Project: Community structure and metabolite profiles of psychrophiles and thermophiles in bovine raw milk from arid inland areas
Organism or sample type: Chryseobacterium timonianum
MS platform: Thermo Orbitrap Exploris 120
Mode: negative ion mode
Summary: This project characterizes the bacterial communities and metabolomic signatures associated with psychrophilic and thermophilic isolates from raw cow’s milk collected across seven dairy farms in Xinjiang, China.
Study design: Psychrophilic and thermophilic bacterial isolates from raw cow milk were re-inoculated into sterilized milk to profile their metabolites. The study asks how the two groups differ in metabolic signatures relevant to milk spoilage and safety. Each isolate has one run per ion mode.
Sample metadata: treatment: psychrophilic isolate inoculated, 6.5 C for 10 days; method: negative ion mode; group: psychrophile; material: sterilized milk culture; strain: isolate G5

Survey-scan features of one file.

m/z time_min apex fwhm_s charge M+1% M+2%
571.8443 0.95 1.5e4 8 - - -
476.8640 0.95 1.3e4 8 - - -
540.8479 0.95 1.3e4 5 - - -
392.9020 0.95 4.9e4 13 - - -
574.8630 0.95 1.4e4 10 - - -
650.8170 0.95 1.2e4 7 - - -
478.8797 0.96 1.8e4 10 - - -
370.8991 0.97 1.9e4 12 - - -
438.8866 0.97 1.9e4 10 - - -
410.8917 0.97 1.6e4 9 - - -
286.9377 0.98 8.9e4 14 - - -
544.8517 0.98 1.7e4 9 - - -
145.0985 0.98 1.3e4 10 - - -
612.8403 0.98 1.2e4 8 - - -
129.9760 0.98 1.5e4 11 - - -
213.0859 1.02 1.3e4 12 - - -
146.9661 1.02 2.1e4 8 - - -
536.8934 1.03 1.3e4 10 - - -
468.9059 1.04 1.7e4 8 1 25 -
126.0311 1.04 1.4e4 16 - - -
604.8817 1.04 1.3e4 5 - - -
258.0235 1.05 2.5e4 9 - - -
358.9974 1.06 1.4e4 15 - - -
418.9114 1.06 1.3e4 7 - - -
101.0246 1.06 9.7e4 5 - - -
173.9576 1.06 3.5e4 52 - - -
351.8602 1.06 3.0e4 8 - - -
484.8836 1.06 2.1e4 8 - - -
232.9250 1.07 6.4e4 34 - - -
278.9309 1.07 2.0e4 8 - - -
194.8968 1.07 1.9e4 8 - - -
552.8717 1.07 1.6e4 8 - - -
396.8915 1.07 1.5e4 7 - - -
332.8505 1.07 1.3e4 8 - - -
464.8786 1.07 1.2e4 8 - - -
472.9907 1.07 1.4e4 7 - - -
233.9245 1.08 1.2e4 15 - - -
273.8833 1.08 1.6e5 10 - - -
218.9636 1.09 8.1e4 59 - - -
362.9412 1.09 2.2e4 18 - - -
